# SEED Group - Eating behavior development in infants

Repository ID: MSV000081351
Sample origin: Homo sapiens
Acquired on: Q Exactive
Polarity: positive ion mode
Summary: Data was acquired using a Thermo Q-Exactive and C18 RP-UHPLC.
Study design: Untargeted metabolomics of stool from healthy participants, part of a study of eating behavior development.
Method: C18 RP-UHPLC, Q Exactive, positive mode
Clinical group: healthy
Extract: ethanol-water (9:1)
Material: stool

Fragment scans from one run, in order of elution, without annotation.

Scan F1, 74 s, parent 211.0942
56.9653 | 17
84.9598 | 100
96.0443 | 24
102.9702 | 19
105.0336 | 14
149.0596 | 20
161.9584 | 17
166.9500 | 18
175.9553 | 68
176.9807 | 13
184.9606 | 57
186.9651 | 34
203.9346 | 16
211.0930 | 39

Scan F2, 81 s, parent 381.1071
133.0172 | 9
163.0281 | 8
177.0432 | 30
207.0538 | 9
221.0704 | 9
232.9284 | 21
233.0694 | 16
247.0842 | 10
250.9398 | 8
259.1144 | 8
277.0943 | 58
291.0745 | 100
335.1026 | 31
352.8723 | 8

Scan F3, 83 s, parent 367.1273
90.9767 | 3
145.0169 | 2
163.0279 | 6
189.0434 | 6
207.0538 | 17
233.0695 | 26
251.0804 | 13
259.0855 | 3
277.0953 | 30
321.1218 | 100
322.1251 | 5

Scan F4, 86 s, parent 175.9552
84.9598 | 72
87.0441 | 18
97.0077 | 19
102.9702 | 16
106.9919 | 38
125.0025 | 100
149.0124 | 21
154.9574 | 20
158.0028 | 25
161.9580 | 20
163.9627 | 66
164.9614 | 12
172.9679 | 25
175.9555 | 31

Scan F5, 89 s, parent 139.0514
56.9653 | 100
74.0967 | 11
84.9598 | 21
88.9525 | 6
97.9913 | 8
102.9702 | 6
104.0307 | 9
111.9683 | 21
116.0018 | 7
116.9658 | 35
116.9854 | 6
128.0192 | 6
129.9791 | 9
134.9965 | 6

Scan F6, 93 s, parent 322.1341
163.0271 | 2
207.0539 | 3
233.0698 | 3
252.9116 | 3
263.1355 | 5
277.0948 | 4
303.1407 | 100
304.1441 | 27

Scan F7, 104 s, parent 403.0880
90.9768 | 2
198.9885 | 7
232.9280 | 8
239.0588 | 2
243.0153 | 6
250.9374 | 4
269.0314 | 12
313.0567 | 24
314.8815 | 3
335.0988 | 3
357.0835 | 100
358.0856 | 6
362.8755 | 2

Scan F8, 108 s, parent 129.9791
56.9652 | 4
60.9581 | 7
78.9972 | 4
84.9598 | 7
87.0041 | 27
87.9559 | 4
88.9526 | 100
97.0076 | 41
102.0219 | 4
106.9631 | 25
113.9636 | 9
115.0284 | 6
120.0237 | 11
124.9737 | 10

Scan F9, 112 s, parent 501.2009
89.0596 | 4
106.1427 | 4
177.7995 | 4
227.2451 | 5
261.1284 | 5
305.1563 | 7
331.1727 | 8
349.1831 | 61
393.2112 | 18
395.1448 | 6
404.8532 | 6
426.8364 | 5
483.1837 | 9
501.1992 | 100

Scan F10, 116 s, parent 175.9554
84.9598 | 47
87.0440 | 20
97.0077 | 24
106.9919 | 41
125.0025 | 100
138.0438 | 13
154.9572 | 12
158.0029 | 26
160.0569 | 48
161.9580 | 19
163.9627 | 53
170.9632 | 12
172.9678 | 19
175.9554 | 20

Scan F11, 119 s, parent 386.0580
87.0442 | 6
205.0540 | 11
223.0643 | 16
232.9283 | 33
247.0637 | 9
250.9388 | 22
265.0744 | 82
266.0787 | 6
283.0849 | 100
284.0883 | 7
301.0962 | 8
345.0320 | 11
363.0426 | 52
381.0524 | 7

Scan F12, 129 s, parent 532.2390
349.1835 | 3
393.2095 | 100
394.2110 | 7
407.1889 | 6
423.2212 | 12
487.1827 | 53
488.1843 | 3

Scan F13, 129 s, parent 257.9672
84.9597 | 4
216.9521 | 3
230.9299 | 4
234.9516 | 100
235.9507 | 5
248.9404 | 11
252.9622 | 6
257.9674 | 13

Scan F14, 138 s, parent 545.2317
261.1299 | 9
287.1460 | 11
305.1557 | 14
331.1708 | 10
349.1826 | 28
367.1144 | 9
375.1996 | 17
393.2096 | 51
411.1388 | 8
437.2356 | 44
439.1705 | 12
483.1964 | 9
527.2122 | 8
545.2287 | 100

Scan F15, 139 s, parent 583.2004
124.0869 | 3
146.0691 | 6
204.0437 | 13
239.0878 | 3
279.0906 | 42
301.0724 | 80
302.0749 | 82
303.0687 | 100
304.0715 | 63
305.0714 | 15
323.0537 | 11
437.2377 | 3
514.9852 | 3
583.1990 | 30

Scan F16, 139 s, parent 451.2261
173.0787 | 15
246.9446 | 3
391.1939 | 100
392.1978 | 8
451.2233 | 20

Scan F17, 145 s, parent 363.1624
232.9281 | 8
250.9387 | 3
261.1306 | 3
303.1406 | 100
304.1446 | 6
305.1560 | 3
363.1614 | 61

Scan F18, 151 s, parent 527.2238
79.0543 | 2
81.0700 | 2
161.1326 | 5
233.0686 | 3
301.0785 | 2
347.0567 | 3
437.2357 | 100
438.2390 | 7
445.2392 | 13
459.1137 | 2
527.2179 | 37

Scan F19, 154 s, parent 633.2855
261.1293 | 10
287.1454 | 10
305.1565 | 14
349.1830 | 23
375.1985 | 13
393.2090 | 20
419.2243 | 11
437.2365 | 20
463.2489 | 17
481.2620 | 41
525.2871 | 29
527.2222 | 10
571.2475 | 13
633.2811 | 100

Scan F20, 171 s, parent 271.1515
89.0598 | 12
139.0516 | 9
161.0648 | 26
163.0278 | 11
174.0726 | 13
183.0778 | 23
196.0857 | 14
205.0910 | 23
207.0541 | 15
218.0991 | 9
227.1042 | 44
233.0697 | 22
249.1171 | 100
251.0802 | 9

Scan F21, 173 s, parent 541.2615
163.0279 | 1
189.0432 | 1
207.0538 | 1
233.0706 | 1
251.0794 | 1
276.1137 | 1
277.0967 | 1
482.2656 | 1
485.3002 | 1
541.2634 | 100

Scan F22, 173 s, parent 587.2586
163.0278 | 14
189.0435 | 12
207.0541 | 27
233.0697 | 44
251.0802 | 23
259.0853 | 5
277.0955 | 39
303.1109 | 7
321.1218 | 13
347.1380 | 6
365.1484 | 5
497.2271 | 7
541.2532 | 100
542.2568 | 10

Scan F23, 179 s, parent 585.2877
207.0543 | 1
233.0697 | 2
251.0802 | 1
275.1099 | 1
277.0938 | 2
485.2985 | 2
585.2900 | 100

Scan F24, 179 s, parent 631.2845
163.0278 | 24
189.0433 | 20
207.0541 | 44
233.0696 | 66
251.0801 | 38
259.0849 | 8
277.0955 | 58
321.1218 | 20
347.1378 | 8
365.1487 | 10
391.1639 | 7
541.2523 | 9
585.2797 | 100
586.2838 | 11

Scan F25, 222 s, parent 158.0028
55.9349 | 3
56.9653 | 4
78.9972 | 7
84.9598 | 2
97.0076 | 36
106.9919 | 40
116.9858 | 2
121.0045 | 2
125.0025 | 100
128.9507 | 3
130.0098 | 5
134.9966 | 2

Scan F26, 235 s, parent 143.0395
56.9652 | 7
70.0128 | 17
79.0180 | 100
84.9597 | 44
88.0231 | 36
97.0075 | 10
102.0129 | 3
102.9702 | 10
120.0235 | 49
120.9807 | 4
138.0341 | 2

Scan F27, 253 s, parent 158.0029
78.9972 | 13
97.0076 | 36
106.9919 | 58
125.0024 | 100
158.0028 | 2

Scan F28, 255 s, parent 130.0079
78.9972 | 12
87.0041 | 19
88.9526 | 10
97.0076 | 100
102.0129 | 2
106.9630 | 2
113.9636 | 6
120.0236 | 26
130.0079 | 3

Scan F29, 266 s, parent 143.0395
56.9652 | 7
70.0128 | 20
79.0180 | 100
84.9597 | 28
88.0231 | 31
97.0075 | 8
102.0129 | 3
102.9701 | 6
120.0235 | 40
120.9807 | 2
138.0340 | 3

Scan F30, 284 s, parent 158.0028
78.9971 | 9
97.0076 | 38
106.9919 | 47
125.0024 | 100

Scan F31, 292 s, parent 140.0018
56.9652 | 100
97.9913 | 6
98.9753 | 12
116.0019 | 4
116.9858 | 16
134.9964 | 19

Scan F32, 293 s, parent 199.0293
78.9972 | 3
79.0543 | 3
93.0699 | 5
97.0076 | 15
98.9753 | 12
106.9919 | 45
116.9858 | 13
125.0025 | 100
134.9964 | 16
158.0029 | 51
174.9849 | 27
175.9853 | 4
176.0133 | 31
176.9805 | 4

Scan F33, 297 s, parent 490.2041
89.0576 | 6
133.0833 | 3
258.9945 | 7
277.0049 | 17
349.1130 | 6
367.1247 | 26
385.1355 | 96
386.1388 | 7
403.1462 | 100
404.1496 | 8
421.1568 | 25
426.1618 | 7
444.1715 | 2
449.1230 | 3

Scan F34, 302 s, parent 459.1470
210.9583 | 7
215.1319 | 11
228.9689 | 7
233.1424 | 13
267.1260 | 11
269.1420 | 23
285.1368 | 100
287.1524 | 22
303.1472 | 27
315.0928 | 27
333.1039 | 40
351.1149 | 13
377.0942 | 17
395.1046 | 29

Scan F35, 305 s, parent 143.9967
56.9652 | 11
70.0128 | 17
79.0180 | 100
80.0160 | 2
81.0144 | 2
84.9598 | 59
88.0232 | 40
97.0076 | 4
102.9702 | 13
120.0236 | 16
120.9808 | 5
121.9661 | 12
122.0192 | 6

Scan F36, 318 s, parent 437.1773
69.0350 | 12
79.0556 | 4
95.0869 | 5
105.0713 | 3
171.1378 | 4
243.1224 | 8
337.1112 | 3
373.1354 | 17
391.1461 | 100
392.1493 | 8
396.1511 | 4
409.1569 | 13
414.1630 | 17
432.1737 | 6

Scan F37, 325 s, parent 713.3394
67.0545 | 4
73.0287 | 3
89.0598 | 8
109.1013 | 4
133.0859 | 5
199.1328 | 35
200.1362 | 5
215.1279 | 20
533.3658 | 100
534.3694 | 12
615.3715 | 50
616.3758 | 7
633.3810 | 8
713.3334 | 4

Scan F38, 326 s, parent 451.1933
351.1272 | 4
369.1395 | 3
387.1512 | 26
388.1544 | 2
405.1619 | 100
406.1651 | 9
410.1667 | 5
423.1728 | 12
428.1790 | 16
446.1898 | 7

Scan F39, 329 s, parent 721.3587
89.0598 | 2
232.9790 | 5
250.9897 | 8
351.1273 | 3
369.1393 | 3
387.1511 | 20
405.1619 | 100
406.1652 | 8
423.1725 | 12
447.1881 | 4
583.3500 | 6
601.3599 | 15
602.3657 | 2
699.3259 | 4

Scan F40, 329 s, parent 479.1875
81.0701 | 3
85.0649 | 11
161.1327 | 4
203.1797 | 4
351.1277 | 4
387.1514 | 19
391.1443 | 4
405.1620 | 100
406.1652 | 7
409.1553 | 23
410.1609 | 13
423.1723 | 13
428.1772 | 17
432.1700 | 3

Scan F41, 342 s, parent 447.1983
95.0871 | 3
109.1030 | 3
249.1845 | 5
365.1438 | 7
383.1566 | 10
391.1533 | 3
392.1611 | 3
400.1594 | 3
401.1674 | 65
402.1714 | 6
419.1777 | 100
420.1811 | 8
437.1879 | 12
442.1936 | 5

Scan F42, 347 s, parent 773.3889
89.0597 | 7
232.9788 | 5
250.9895 | 9
323.2580 | 6
365.1434 | 6
383.1565 | 10
401.1671 | 66
402.1706 | 6
419.1776 | 100
420.1808 | 9
437.1879 | 12
461.2036 | 4
611.3813 | 7
629.3918 | 10

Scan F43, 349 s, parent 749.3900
89.0597 | 5
232.9786 | 5
250.9893 | 9
365.1439 | 4
383.1558 | 3
401.1667 | 34
402.1700 | 3
419.1774 | 100
420.1805 | 8
437.1882 | 14
461.2029 | 4
611.3796 | 7
629.3917 | 12
727.3558 | 3

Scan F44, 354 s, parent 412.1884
95.0855 | 2
119.0857 | 2
175.1481 | 4
199.1692 | 32
200.1726 | 41
201.1748 | 6
215.1797 | 2
371.1628 | 100
372.1659 | 9

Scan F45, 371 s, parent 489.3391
365.1431 | 1
383.1561 | 2
384.1586 | 1
401.1668 | 11
402.1700 | 6
403.1654 | 1
419.1768 | 2
420.1804 | 1
489.3397 | 100

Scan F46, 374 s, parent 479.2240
57.0693 | 4
89.0583 | 11
133.0859 | 5
379.1597 | 6
397.1721 | 9
415.1827 | 56
416.1860 | 5
419.2400 | 4
433.1933 | 100
434.1970 | 9
438.1984 | 9
451.2059 | 12
456.2104 | 19
474.2243 | 7

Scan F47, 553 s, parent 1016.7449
57.0703 | 3
89.0597 | 3
199.1692 | 16
227.2006 | 100
228.2038 | 5
255.2317 | 15

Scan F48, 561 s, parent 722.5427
57.0704 | 3
59.0496 | 3
81.0700 | 3
89.0595 | 2
95.0856 | 3
109.1013 | 3
171.1376 | 8
199.1692 | 12
227.2007 | 100
228.2037 | 7
255.2318 | 12
283.2624 | 7
285.2045 | 7
